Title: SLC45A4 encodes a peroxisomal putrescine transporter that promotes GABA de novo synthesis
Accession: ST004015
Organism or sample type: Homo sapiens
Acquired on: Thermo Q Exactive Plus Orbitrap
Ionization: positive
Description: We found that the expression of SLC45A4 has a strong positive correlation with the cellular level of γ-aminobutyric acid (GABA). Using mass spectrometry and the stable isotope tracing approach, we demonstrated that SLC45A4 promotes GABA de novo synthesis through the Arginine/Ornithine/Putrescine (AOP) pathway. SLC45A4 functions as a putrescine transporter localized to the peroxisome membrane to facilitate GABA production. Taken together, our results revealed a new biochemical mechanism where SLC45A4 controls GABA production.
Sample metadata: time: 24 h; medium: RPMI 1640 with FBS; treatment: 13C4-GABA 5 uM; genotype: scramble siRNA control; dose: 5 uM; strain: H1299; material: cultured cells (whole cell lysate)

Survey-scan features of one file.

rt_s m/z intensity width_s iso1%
389 90.055 3.8e4 20 -
389 266.922 2.7e5 3 -
389 380.899 2.1e5 2 -
389 300.946 1.3e5 2 -
389 323.002 1.2e5 4 -
389 281.951 1.2e5 3 -
389 239.088 1.0e5 5 -
389 402.881 9.7e4 2 -
389 184.889 8.0e4 3 -
389 269.208 7.5e4 2 -
389 225.997 7.4e4 4 -
389 434.970 6.6e4 2 -
389 310.912 5.9e4 2 -
389 184.971 3.7e4 2 -
389 378.920 2.5e5 2 -
389 167.168 2.2e5 2 -
389 157.083 2.1e5 3 -
389 165.001 1.9e5 5 -
389 400.902 1.5e5 3 -
389 450.947 1.5e5 3 -
389 162.907 1.2e5 13 -
389 598.974 1.1e5 1 -
389 115.619 1.1e5 2 -
389 392.915 1.1e5 1 -
389 358.918 1.1e5 2 -
389 524.903 1.0e5 2 -
389 266.974 1.0e5 3 -
389 340.881 1.0e5 2 -
389 129.052 8.4e4 3 -
389 546.885 8.4e4 1 -
389 364.952 7.8e4 2 -
389 368.951 7.8e4 2 -
389 240.975 7.2e4 3 -
389 348.925 6.4e4 2 -
389 362.956 2.2e5 10 -
389 460.923 2.2e5 3 -
389 626.908 1.6e5 2 -
389 413.007 1.5e5 3 -
389 522.924 1.3e5 2 -
389 462.902 1.2e5 2 -
389 313.234 1.0e5 3 -
389 261.131 9.7e4 4 -
389 490.940 9.5e4 2 -
389 422.884 9.2e4 1 -
389 212.935 9.0e4 2 -
389 252.928 8.9e4 1 -
389 356.913 8.7e4 2 -
389 250.178 8.5e4 2 -
389 286.948 8.1e4 2 -
389 572.942 5.6e4 2 -
389 264.985 5.6e4 2 -
390 273.167 3.0e5 5 -
390 272.956 2.8e5 4 -
390 246.036 2.5e5 3 -
390 520.944 2.5e5 3 -
390 331.003 2.2e5 4 -
390 282.949 1.5e5 4 -
390 187.119 1.4e5 4 -
390 438.916 1.4e5 2 -
390 472.939 1.1e5 3 -
390 504.887 1.1e5 1 -
390 424.282 1.0e5 2 -
390 638.916 9.5e4 2 -
390 544.905 9.1e4 2 -
390 338.107 8.7e4 2 -
390 140.068 7.4e4 2 -
390 542.927 2.9e5 3 -
390 492.907 2.0e5 2 -
390 728.914 1.8e5 2 -
390 104.959 1.6e5 3 -
390 482.905 1.4e5 1 -
390 304.007 1.4e5 4 -
390 438.942 1.2e5 2 -
390 216.116 1.1e5 2 -
390 564.909 1.1e5 3 -
390 377.945 1.1e5 3 -
390 363.954 1.1e5 4 -
390 189.969 8.3e4 3 -
390 465.206 8.0e4 2 -
390 270.956 2.9e5 3 -
390 738.914 2.6e5 3 -
390 697.913 2.3e5 2 -
390 706.931 2.1e5 3 -
390 328.039 1.7e5 3 -
390 413.264 1.6e5 8 -
390 500.305 1.5e5 3 -
390 750.895 1.4e5 2 -
390 586.889 1.4e5 2 -
390 870.936 1.3e5 3 -
390 331.208 1.1e5 4 -
390 240.999 1.1e5 4 -
390 668.893 9.4e4 2 -
390 302.144 8.5e4 2 -
391 861.918 1.9e5 2 -
391 788.933 1.9e5 2 -
391 656.912 1.9e5 2 -
391 466.979 1.8e5 5 -
391 660.962 1.7e5 3 -
391 509.992 1.6e5 7 -
391 646.910 1.5e5 3 -
391 952.939 1.4e5 2 -
391 554.942 1.3e5 4 -
391 333.955 6.9e4 2 -
391 600.968 2.5e5 4 -
391 615.910 2.0e5 2 -
391 563.431 1.8e5 2 -
391 535.959 1.7e5 3 -
391 699.963 1.7e5 3 -
391 694.985 1.7e5 3 -
391 902.919 1.7e5 2 -
391 705.955 1.6e5 16 -
391 543.941 1.6e5 2 -
391 707.946 1.6e5 3 -
391 551.937 1.4e5 3 -
391 943.921 1.4e5 3 -
391 510.936 1.4e5 2 -
391 768.437 1.3e5 4 -
391 533.908 1.2e5 2 -
391 352.959 1.2e5 3 -
391 628.957 1.2e5 2 -
391 366.138 1.1e5 4 -
391 348.977 8.4e4 4 -
391 412.011 2.5e5 3 -
391 367.978 2.3e5 6 -
391 820.916 1.9e5 3 -
391 778.960 1.8e5 3 -
391 592.938 1.6e5 3 -
391 891.441 1.5e5 5 -
391 686.434 1.5e5 2 -
391 568.974 1.3e5 2 -
391 789.949 1.2e5 2 -
391 330.968 1.2e5 4 -
391 844.983 9.7e4 3 -
392 779.916 2.4e5 2 -
392 576.960 1.7e5 2 -
392 860.961 1.6e5 2 -
392 715.955 1.6e5 11 -
392 498.954 1.5e5 3 -
392 392.347 1.5e5 4 -
392 797.958 1.4e5 2 -
392 727.435 1.2e5 3 118
392 105.026 2.9e5 3 -
392 458.969 2.3e5 13 -
392 657.977 1.5e5 2 -
392 769.986 1.1e5 2 -
392 830.949 1.9e5 6 -
392 666.944 1.8e5 6 -
392 135.003 1.8e5 13 -
392 850.438 1.8e5 4 -
392 696.466 1.6e5 8 -
393 256.987 3.0e5 9 -
393 486.974 1.3e5 6 -
393 554.998 1.2e5 2 -
393 541.950 1.2e5 3 -
393 436.011 2.6e5 9 -
393 687.984 2.2e5 12 -
393 268.857 1.9e5 4 -
393 809.938 1.7e5 3 -
393 666.981 1.2e5 2 -
393 912.950 1.2e5 2 -
393 762.982 1.1e5 5 -
393 186.913 2.7e5 4 -
393 478.978 1.4e5 3 -
393 744.977 2.9e5 3 -
393 354.008 2.8e5 7 -
393 612.983 2.3e5 6 -
393 672.505 2.2e5 6 -
393 918.011 2.1e5 6 -
393 502.995 1.6e5 9 -
393 953.952 1.4e5 3 -
393 979.003 1.4e5 5 -
394 569.494 2.3e5 7 -
394 523.979 2.1e5 9 -
394 322.969 2.1e5 10 -
394 498.970 2.0e5 8 -
394 885.020 2.0e5 5 -
394 877.510 1.8e5 4 -
394 766.489 1.8e5 6 -
394 104.924 1.7e5 14 -
394 717.005 1.5e5 2 -
394 737.467 1.4e5 3 -
394 75.069 1.3e5 10 -
394 859.970 2.4e5 9 -
394 92.037 1.2e5 3 -
394 187.158 1.0e5 2 -
394 84.124 6.9e4 2 -
394 676.004 2.6e5 5 -
394 795.509 2.5e5 4 -
394 575.975 2.4e5 9 -
394 754.508 2.2e5 5 -
394 848.489 1.8e5 6 -
394 889.492 1.8e5 6 -
394 584.979 1.4e5 5 -
394 383.143 1.0e5 2 -
395 877.011 3.0e5 3 -
395 879.460 3.0e5 11 -
395 694.986 1.7e5 4 -
395 680.516 1.5e5 4 -
395 404.973 1.4e5 9 -
395 754.998 3.0e5 13 -
395 518.014 2.9e5 4 -
395 748.003 2.7e5 7 -
395 684.486 2.6e5 8 -
395 900.971 2.3e5 8 -
395 807.490 2.1e5 7 -
395 123.003 2.0e5 13 -
395 786.984 2.0e5 5 -
395 271.972 1.4e5 10 -
395 727.935 9.5e4 2 -
395 993.007 2.7e5 4 -
395 271.980 1.7e5 17 -
395 941.974 1.6e5 4 -
395 959.014 1.5e5 2 -
395 302.144 1.5e5 3 -
396 227.125 2.8e5 13 -
396 643.485 2.8e5 9 -
396 937.500 2.8e5 7 -
396 838.959 2.3e5 4 -
396 745.611 2.0e5 13 -
396 787.957 1.7e5 14 -
396 745.645 1.4e5 3 -
396 836.512 1.4e5 2 -
396 76.480 1.0e5 3 -
396 657.017 2.9e5 8 -
396 193.130 1.8e5 11 -
396 631.504 1.8e5 5 -
396 717.006 1.6e5 4 -
396 725.488 2.6e5 6 -
396 635.002 1.7e5 2 -
397 173.983 2.4e5 12 -
397 961.462 1.8e5 10 -
397 286.216 1.5e5 2 -
397 190.002 1.5e5 8 -
397 625.984 1.3e5 3 -
397 376.966 2.7e5 16 -
397 818.969 2.5e5 9 -
397 897.001 2.5e5 5 -
397 105.999 2.0e5 2 -
397 707.944 1.9e5 3 -
397 699.964 1.3e5 7 -
397 614.465 1.2e5 5 -
397 704.979 2.8e5 11 -
397 244.954 1.7e5 14 -
397 518.989 1.6e5 13 -
397 855.999 2.8e5 6 -
397 934.965 2.3e5 9 -
397 919.008 1.1e5 2 -
398 490.959 3.0e5 5 -
398 420.993 1.8e5 10 -
398 132.003 1.6e5 10 -
398 556.992 1.5e5 7 -
398 469.448 1.1e5 4 -
398 826.980 2.7e5 8 -
398 850.439 1.9e5 6 -
398 599.993 1.5e5 10 -
398 163.132 1.5e5 2 -
398 187.158 1.0e5 5 -
398 510.448 2.6e5 8 -
398 871.949 2.3e5 2 -
398 748.946 2.1e5 5 -
398 756.955 1.7e5 5 -
398 764.021 1.3e5 4 -
398 844.983 1.1e5 6 -
399 308.933 1.9e5 10 -
399 435.986 1.5e5 3 -
399 383.143 1.0e5 4 -
399 105.027 2.2e5 3 -
399 912.952 1.4e5 3 -
399 920.961 1.4e5 8 -
399 932.443 1.1e5 2 -
399 902.919 2.1e5 7 -
399 891.440 1.8e5 6 -
399 789.945 1.6e5 5 -
399 392.347 1.4e5 8 -
400 830.949 1.5e5 4 -
400 565.483 1.1e5 3 -
400 737.468 1.0e5 2 -
400 527.974 3.0e5 6 -
400 502.939 2.3e5 3 -
400 604.431 1.6e5 5 -
400 883.930 1.2e5 2 -
400 330.968 1.2e5 4 -
400 739.020 1.2e5 13 -
400 393.297 8.5e4 2 -
400 150.026 7.5e4 3 -
400 822.968 6.8e4 2 -
400 680.989 2.5e5 12 -
400 617.962 2.1e5 8 -
400 625.943 2.0e5 5 -
400 809.937 1.7e5 6 -
400 592.937 1.5e5 6 -
400 973.442 1.3e5 5 -
400 392.287 8.9e4 4 -
400 820.917 2.4e5 5 52
400 666.945 2.2e5 4 -
400 742.965 1.3e5 6 -
401 868.955 3.0e5 8 -
401 768.437 2.3e5 7 -
401 568.974 2.3e5 6 -
401 535.959 2.0e5 6 -
401 660.962 1.8e5 11 -
401 576.960 1.7e5 7 -
401 870.936 1.7e5 6 -
401 891.940 1.7e5 4 -
401 588.941 1.3e5 6 -
401 762.982 1.1e5 7 -
401 615.910 2.5e5 6 -
401 779.915 2.4e5 5 -
401 797.958 1.3e5 3 -
401 377.945 1.2e5 7 -
401 207.028 1.2e5 2 -
401 670.944 1.1e5 6 -
401 286.947 1.1e5 6 -
401 308.990 1.0e5 6 -
401 105.026 2.6e5 5 -
401 498.954 2.4e5 6 -
401 809.438 2.3e5 6 -
401 510.936 2.2e5 6 -
401 187.076 1.8e5 6 -
401 984.922 1.5e5 6 -
401 943.921 1.5e5 6 -
401 602.947 1.5e5 6 -
401 481.915 1.3e5 6 -
401 543.940 1.1e5 6 -
402 532.951 2.7e5 9 -
402 861.918 2.6e5 4 -
402 645.433 1.9e5 6 80
402 500.305 1.8e5 5 -
402 952.938 1.5e5 6 -
402 739.416 1.5e5 2 -
402 914.900 1.4e5 5 -
402 92.037 1.1e5 3 -
402 608.934 9.9e4 5 -
402 686.434 2.7e5 5 -
402 697.913 2.6e5 6 -
402 228.991 2.1e5 19 -
402 104.959 2.0e5 4 -
402 331.208 1.6e5 7 -
402 707.944 1.4e5 4 -
402 860.960 1.4e5 7 -
402 261.130 1.1e5 14 -
402 752.947 1.1e5 2 -
402 656.912 2.6e5 3 -
402 686.923 2.3e5 5 -
402 727.435 2.2e5 6 81
402 268.860 1.4e5 5 -
402 580.957 1.4e5 5 -
402 668.892 1.3e5 7 -
402 873.898 1.3e5 2 -
402 739.905 1.2e5 6 -
402 469.448 9.6e4 2 -
402 506.939 9.2e4 3 -
402 760.927 9.1e4 2 -
403 551.936 1.8e5 3 -
403 79.022 1.5e5 81 -
403 629.942 1.2e5 6 -
403 627.890 1.2e5 4 -
403 564.908 1.5e5 7 -
403 204.967 9.8e4 8 -
403 348.977 7.8e4 8 -
403 494.958 7.4e4 4 -
403 698.415 7.1e4 2 -
403 788.933 2.1e5 8 -
403 832.897 2.1e5 8 -
403 646.910 2.0e5 6 -
403 778.958 1.9e5 8 -
403 186.915 1.4e5 5 -
404 574.909 2.8e5 3 -
404 706.932 2.7e5 8 -
404 492.907 2.6e5 3 -
404 533.908 2.5e5 6 -
404 750.894 1.9e5 6 -
404 728.913 1.8e5 7 -
404 623.953 1.7e5 15 -
404 698.902 1.5e5 4 -
404 520.919 1.3e5 5 -
404 444.960 1.3e5 11 -
404 563.430 1.1e5 2 -
404 790.913 9.7e4 3 -
404 956.896 9.1e4 2 -
404 569.968 8.9e4 2 -
404 299.109 2.9e5 13 -
404 107.967 1.4e5 13 -
404 399.177 1.2e5 5 -
404 364.952 9.5e4 8 -
404 872.915 9.4e4 4 -
404 522.923 1.7e5 6 -
404 438.916 1.5e5 7 -
404 281.951 1.1e5 12 -
404 363.954 1.0e5 6 -
404 184.889 9.7e4 7 -
404 641.923 8.7e4 4 -
404 225.997 8.2e4 23 -
404 462.902 1.2e5 6 -
404 648.890 1.1e5 5 -
404 591.995 1.0e5 4 -
404 356.912 9.5e4 5 -
404 266.974 9.0e4 7 -
404 495.010 8.7e4 5 -
404 465.206 8.3e4 6 -
